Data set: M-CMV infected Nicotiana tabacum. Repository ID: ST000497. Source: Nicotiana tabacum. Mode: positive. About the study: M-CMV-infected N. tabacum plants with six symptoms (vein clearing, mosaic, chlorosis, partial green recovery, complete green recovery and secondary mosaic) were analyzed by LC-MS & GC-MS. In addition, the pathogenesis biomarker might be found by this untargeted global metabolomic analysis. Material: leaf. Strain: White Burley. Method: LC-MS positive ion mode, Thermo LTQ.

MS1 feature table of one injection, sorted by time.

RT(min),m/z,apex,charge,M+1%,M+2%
5.96,682.6,7.3e4,1,47,23
5.96,881.1,6.9e4,-,-,-
5.96,904.1,5.2e4,-,-,-
5.96,808.8,4.5e4,1,70,-
5.96,704.7,3.0e4,-,-,-
5.96,835.7,2.6e4,-,-,-
5.96,686.8,2.5e4,-,-,-
5.96,853.4,2.0e4,-,-,-
5.96,641.6,1.8e4,-,-,-
5.96,369.4,1.8e4,-,-,-
5.96,856.8,1.8e4,-,-,-
5.96,999.6,1.7e4,-,-,-
5.96,623.6,1.5e4,1,36,-
5.96,894.5,1.3e4,-,-,-
5.97,306.4,5.0e4,-,-,-
5.97,381.4,4.3e4,-,-,-
5.97,915.6,4.0e4,-,-,-
5.97,122.9,3.7e4,-,-,-
5.97,935.4,3.0e4,-,-,-
5.97,899.8,2.1e4,-,-,-
5.97,548.3,2.0e4,-,-,-
5.97,883.1,1.9e4,-,-,-
5.97,767.4,1.9e4,-,-,-
5.97,307.4,1.8e4,-,-,-
5.97,954.6,1.8e4,-,-,-
5.97,961.8,3.5e4,1,77,-
5.97,884.7,1.9e4,-,-,-
5.97,689.7,1.7e4,-,-,-
5.97,913.2,1.4e4,-,-,-
5.97,957.6,1.3e4,-,-,-
5.98,865.3,5.9e4,1,59,16
5.98,679.6,2.9e4,-,-,-
5.98,876.7,2.7e4,-,-,-
5.98,932.8,2.4e4,-,-,-
5.99,934.4,5.0e4,-,-,-
5.99,956.3,1.8e4,-,-,-
5.99,852.2,1.5e4,-,-,-
6.00,407.0,2.0e4,-,-,-
6.00,853.1,1.5e4,-,-,-
6.00,390.6,7.3e4,-,-,-
6.00,613.7,7.2e4,1,37,-
6.00,413.5,5.7e4,1,29,-
6.00,407.9,4.2e4,-,-,-
6.00,310.5,3.8e4,-,-,-
6.00,769.9,2.4e4,-,-,-
6.00,885.2,2.2e4,-,-,-
6.00,611.3,1.6e4,-,-,-
6.00,192.4,1.4e4,-,-,-
6.01,686.4,1.5e4,1,68,-
6.01,773.6,1.4e4,-,-,-
6.02,371.4,2.2e4,-,-,-
6.02,592.0,2.0e4,-,-,-
6.02,642.4,1.9e4,-,-,-
6.02,688.6,1.5e4,-,-,-
6.02,854.4,2.5e4,-,-,-
6.02,517.0,1.9e4,-,-,-
6.02,754.9,1.4e4,-,-,-
6.03,449.3,5.3e4,1,28,-
6.03,788.0,2.2e4,1,40,-
6.03,358.5,1.5e4,-,-,-
6.04,659.3,3.0e4,-,-,-
6.04,341.6,2.5e4,-,-,-
6.04,705.5,1.7e4,-,-,-
6.04,978.0,1.5e4,-,-,-
6.04,658.4,4.1e4,-,-,-
6.04,865.8,2.1e4,-,-,-
6.04,639.8,1.6e4,-,-,-
6.04,834.0,1.5e4,-,-,-
6.04,897.7,1.5e4,-,-,-
6.04,882.4,1.4e4,-,-,-
6.05,777.9,3.2e4,1,68,-
6.05,766.9,3.2e4,-,-,-
6.05,918.6,2.0e4,-,-,-
6.05,922.9,1.7e4,-,-,-
6.05,933.5,1.5e4,-,-,-
6.05,974.7,1.5e4,-,-,-
6.05,835.6,1.4e4,-,-,-
6.06,916.5,6.1e4,-,-,-
6.06,303.5,3.8e4,-,-,-
6.06,602.4,3.7e4,-,-,-
6.06,909.7,3.7e4,-,-,-
6.06,891.4,3.6e4,1,73,-
6.06,846.6,2.5e4,-,-,-
6.06,271.3,2.4e4,-,-,-
6.06,164.2,2.1e4,-,-,-
6.06,719.7,1.7e4,-,-,-
6.06,216.2,1.7e4,-,-,-
6.06,754.5,1.6e4,1,37,-
6.06,663.5,1.6e4,-,-,-
6.06,603.7,1.5e4,-,-,-
6.06,197.1,1.5e4,-,-,-
6.06,768.8,1.3e4,-,-,-
6.07,885.7,6.2e4,-,-,-
6.07,848.7,5.3e4,1,75,-
6.07,822.6,3.9e4,1,62,-
6.07,915.6,3.6e4,-,-,-
6.07,887.8,3.5e4,-,-,-
6.07,852.7,3.2e4,1,82,-
6.07,200.8,3.1e4,-,-,-
6.07,903.5,3.1e4,-,-,-
6.07,872.8,2.4e4,-,-,-
6.07,789.9,2.3e4,-,-,-
6.07,876.8,2.0e4,-,-,-
6.07,812.1,1.9e4,-,-,-
6.07,820.7,1.7e4,1,78,-
6.07,638.7,1.6e4,-,-,-
6.07,998.3,1.5e4,1,74,-
6.07,683.8,1.5e4,-,-,-
6.07,930.9,1.5e4,-,-,-
6.07,949.5,1.4e4,-,-,-
6.07,946.0,1.3e4,-,-,-
6.07,907.7,6.0e4,1,49,-
6.07,336.4,3.8e4,1,33,28
6.07,851.9,3.3e4,-,-,-
6.07,295.8,3.2e4,1,23,-
6.07,900.7,3.0e4,-,-,-
6.07,894.6,2.3e4,1,53,-
6.07,667.6,2.2e4,-,-,-
6.07,666.5,2.1e4,-,-,-
6.07,668.4,2.0e4,1,51,-
6.07,938.6,2.0e4,-,-,-
6.07,661.8,1.7e4,-,-,-
6.07,947.5,1.5e4,-,-,-
6.07,665.5,1.4e4,-,-,-
6.08,890.5,6.7e4,-,-,-
6.08,795.9,4.6e4,-,-,-
6.08,640.2,3.5e4,1,39,-
6.08,873.9,2.2e4,-,-,-
6.08,856.7,2.1e4,-,-,-
6.08,925.6,2.0e4,-,-,-
6.08,462.1,1.9e4,-,-,-
6.08,224.1,1.7e4,-,-,-
6.08,858.8,1.7e4,-,-,-
6.08,662.3,1.7e4,-,-,-
6.08,964.1,1.5e4,-,-,-
6.08,969.7,1.5e4,1,76,-
6.09,881.2,6.0e4,-,-,-
6.09,965.9,4.0e4,1,56,26
6.09,875.8,3.7e4,-,-,-
6.09,951.9,3.3e4,1,66,-
6.09,935.8,2.2e4,-,-,-
6.09,780.0,1.7e4,1,64,-
6.09,160.2,1.7e4,-,-,-
6.09,817.3,1.6e4,-,-,-
6.09,899.7,1.6e4,-,-,-
6.09,929.9,1.4e4,-,-,-
6.10,814.7,3.1e4,-,-,-
6.11,689.7,3.2e4,-,-,-
6.11,426.2,2.9e4,-,-,-
6.11,556.9,2.6e4,-,-,-
6.11,691.9,2.1e4,-,-,-
6.11,860.7,2.0e4,-,-,-
6.11,454.2,6.5e4,1,19,-
6.11,800.5,5.7e4,-,-,-
6.11,825.6,4.5e4,-,-,-
6.11,863.7,3.5e4,-,-,-
6.11,717.4,2.3e4,-,-,-
6.11,816.6,2.1e4,-,-,-
6.11,440.3,2.0e4,1,28,-
6.11,819.5,1.7e4,-,-,-
6.11,459.4,1.6e4,-,-,-
6.11,286.9,1.6e4,-,-,-
6.12,825.1,4.1e4,-,-,-
6.12,695.2,2.9e4,-,-,-
6.12,873.6,2.0e4,-,-,-
6.12,485.2,1.7e4,-,-,-
6.12,622.2,1.6e4,-,-,-
6.12,528.4,1.4e4,-,-,-
6.13,859.7,1.6e4,-,-,-
6.13,722.9,1.4e4,-,-,-
6.14,907.4,4.9e4,-,-,-
6.14,690.3,2.5e4,-,-,-
6.14,556.4,1.4e4,-,-,-
6.14,301.3,2.7e4,-,-,-
6.15,903.4,4.3e4,-,-,-
6.15,916.5,4.1e4,-,-,-
6.15,943.8,3.3e4,1,59,-
6.15,714.7,2.8e4,-,-,-
6.15,960.1,2.7e4,-,-,-
6.15,910.0,2.6e4,-,-,-
6.15,820.8,1.6e4,-,-,-
6.15,905.4,4.6e4,-,-,-
6.15,980.1,3.9e4,1,78,-
6.15,900.8,2.8e4,-,-,-
6.15,834.7,2.4e4,1,68,-
6.15,998.1,1.6e4,-,-,-
6.15,913.5,1.6e4,-,-,-
6.15,392.3,1.6e4,-,-,-
6.15,635.6,1.5e4,-,-,-
6.16,906.3,5.5e4,-,-,-
6.16,901.9,4.3e4,-,-,-
6.16,568.6,3.5e4,1,43,-
6.16,938.5,2.3e4,1,82,-
6.16,698.5,2.2e4,-,-,-
6.16,668.4,2.0e4,1,53,-
6.16,884.9,1.7e4,-,-,-
6.16,858.7,1.6e4,-,-,-
6.16,856.3,1.4e4,-,-,-
6.17,766.5,5.8e4,-,-,-
6.17,960.5,4.3e4,1,65,-
6.17,982.2,4.0e4,1,60,-
6.17,874.8,3.7e4,1,60,-
6.17,795.8,2.4e4,-,-,-
6.17,892.5,2.4e4,-,-,-
6.17,821.9,1.9e4,-,-,-
6.17,848.0,1.9e4,-,-,-
6.17,828.6,1.7e4,-,-,-
6.18,848.7,5.9e4,-,-,-
6.18,889.8,5.3e4,-,-,-
6.18,987.8,4.3e4,1,50,25
6.18,908.6,4.2e4,-,-,-
6.18,615.7,4.2e4,1,32,16
6.18,915.9,3.2e4,-,-,-
6.18,634.5,3.0e4,-,-,-
6.18,911.8,2.1e4,-,-,-
6.18,912.6,2.0e4,-,-,-
6.18,823.7,2.0e4,-,-,-
6.18,894.6,1.7e4,1,78,-
6.18,898.8,1.5e4,-,-,-
6.18,833.4,1.5e4,-,-,-
6.18,754.7,1.4e4,-,-,-
6.18,922.6,1.4e4,-,-,-
6.19,881.2,7.3e4,1,38,-
6.19,902.9,4.0e4,-,-,-
6.19,888.7,3.2e4,-,-,-
6.19,854.4,3.5e4,-,-,-
6.19,812.7,3.3e4,-,-,-
6.19,891.7,3.2e4,-,-,-
6.19,914.8,3.0e4,-,-,-
6.20,904.2,7.2e4,-,-,-
6.20,849.7,2.6e4,-,-,-
6.20,850.8,2.4e4,-,-,-
6.20,192.1,2.0e4,-,-,-
6.20,898.6,1.6e4,-,-,-
6.20,897.0,1.6e4,-,-,-
6.20,861.7,1.5e4,-,-,-
6.20,998.9,1.5e4,1,72,-
6.21,891.4,4.9e4,-,-,-
6.21,585.9,1.8e4,-,-,-
6.21,820.5,1.6e4,-,-,-
6.21,865.9,1.5e4,-,-,-
6.22,879.6,7.0e4,-,-,-
6.22,800.5,6.5e4,-,-,-
6.22,917.6,3.2e4,-,-,-
6.22,876.7,2.6e4,-,-,-
6.22,846.7,2.6e4,-,-,-
6.22,839.9,2.0e4,-,-,-
6.22,409.2,4.1e4,-,-,-
6.22,594.3,4.1e4,1,46,25
6.22,192.9,2.2e4,-,-,-
6.22,832.3,1.4e4,-,-,-
6.23,925.9,7.3e4,-,-,-
6.23,742.0,6.7e4,-,-,-
6.23,767.4,4.6e4,-,-,-
6.23,852.7,3.1e4,-,-,-
6.23,837.8,2.0e4,-,-,-
6.23,740.5,1.4e4,-,-,-
6.24,885.7,7.5e4,-,-,-
6.24,295.8,2.5e4,-,-,-
6.24,840.5,2.4e4,1,76,-
6.24,844.6,2.3e4,1,61,-
6.24,878.5,2.1e4,-,-,-
6.24,223.3,1.7e4,-,-,-
6.24,953.8,1.4e4,1,73,-
6.25,747.8,3.2e4,1,74,-
6.25,902.6,3.6e4,-,-,-
6.25,640.5,2.6e4,-,-,-
6.25,836.8,2.5e4,-,-,-
6.25,877.8,2.5e4,-,-,-
6.25,872.6,2.0e4,-,-,-
6.25,862.3,2.0e4,-,-,-
6.25,824.7,1.9e4,-,-,-
6.25,924.7,1.8e4,-,-,-
6.25,964.6,1.6e4,-,-,-
6.25,718.5,1.4e4,-,-,-
6.26,773.8,6.9e4,1,54,25
6.26,853.2,3.0e4,-,-,-
6.26,974.5,2.9e4,1,80,-
6.26,937.9,2.2e4,-,-,-
6.26,637.8,2.2e4,-,-,-
6.26,763.6,1.9e4,-,-,-
6.26,939.7,1.9e4,-,-,-
6.26,784.5,1.7e4,-,-,-
6.26,973.6,1.4e4,-,-,-
6.26,829.6,1.3e4,-,-,-
6.27,638.5,3.8e4,1,53,-
6.27,879.1,2.6e4,-,-,-
6.27,636.5,2.6e4,-,-,-
6.27,975.5,1.8e4,1,63,-
6.27,839.6,1.6e4,-,-,-
6.27,885.1,1.5e4,-,-,-
6.27,816.4,1.5e4,-,-,-
6.27,788.6,1.4e4,-,-,-
6.28,854.0,4.1e4,-,-,-
6.28,141.0,2.4e4,-,-,-
6.28,637.5,2.3e4,-,-,-
6.28,949.7,1.4e4,-,-,-
6.28,843.6,1.4e4,-,-,-
6.28,385.5,2.9e4,1,32,-
6.28,863.1,2.5e4,-,-,-
6.28,918.6,2.1e4,1,66,-
6.28,698.4,2.1e4,-,-,-
6.28,860.9,1.5e4,-,-,-
6.28,897.8,1.4e4,-,-,-
6.29,766.3,6.5e4,-,-,-
6.30,903.3,3.4e4,-,-,-
6.30,853.6,2.3e4,-,-,-
6.31,204.1,6.8e4,-,-,-
6.31,200.9,5.5e4,-,-,-
6.31,601.2,1.9e4,1,37,-
6.31,599.1,1.4e4,1,39,-
6.32,206.1,2.3e4,-,-,-
6.32,207.1,1.6e4,-,-,-
6.32,289.1,1.5e4,-,-,-
6.32,203.1,4.6e4,-,-,-
6.35,98.9,2.2e4,-,-,-
6.35,288.1,1.7e4,-,-,-
6.35,105.1,3.4e4,-,-,-
6.36,202.0,3.6e4,-,-,-
6.37,220.1,1.5e4,-,-,-
6.38,212.1,2.1e4,-,-,-
6.38,194.0,3.1e4,-,-,-
6.38,294.2,1.5e4,-,-,-
6.39,115.2,2.5e4,-,-,-
6.40,232.0,1.5e4,-,-,-
6.41,90.1,3.9e4,-,-,-
6.41,219.1,1.5e4,-,-,-
6.42,295.1,4.3e4,-,-,-
6.42,305.1,2.4e4,-,-,-
6.43,105.8,7.1e4,-,-,-
6.43,165.0,3.1e4,-,-,-
6.43,94.1,2.9e4,-,-,-
6.43,188.0,2.4e4,-,-,-
6.44,186.1,5.5e4,-,-,-
6.45,200.0,3.3e4,-,-,-
6.46,213.0,2.8e4,-,-,-
6.47,80.2,1.6e4,-,-,-
6.47,222.0,1.4e4,-,-,-
6.49,82.9,2.9e4,-,-,-
6.51,92.0,2.4e4,-,-,-
6.52,287.0,3.0e4,-,-,-
6.52,303.6,2.6e4,-,-,-
6.55,286.3,2.2e4,-,-,-
6.56,278.5,3.9e4,-,-,-
6.56,310.0,1.4e4,-,-,-
6.58,162.1,2.6e4,-,-,-
6.61,303.5,1.9e4,-,-,-
6.65,105.1,2.0e4,-,-,-
6.68,209.2,2.4e4,-,-,-
6.69,95.5,7.2e4,-,-,-
6.71,194.0,2.0e4,-,-,-
6.73,179.2,1.5e4,-,-,-
6.75,303.4,1.9e4,-,-,-
6.77,211.0,1.9e4,-,-,-
6.77,236.0,1.7e4,-,-,-
6.78,209.9,7.1e4,-,-,-
6.98,90.9,7.7e4,-,-,-
7.03,303.5,1.7e4,-,-,-
7.13,295.2,2.1e4,-,-,-
7.30,295.1,2.1e4,-,-,-
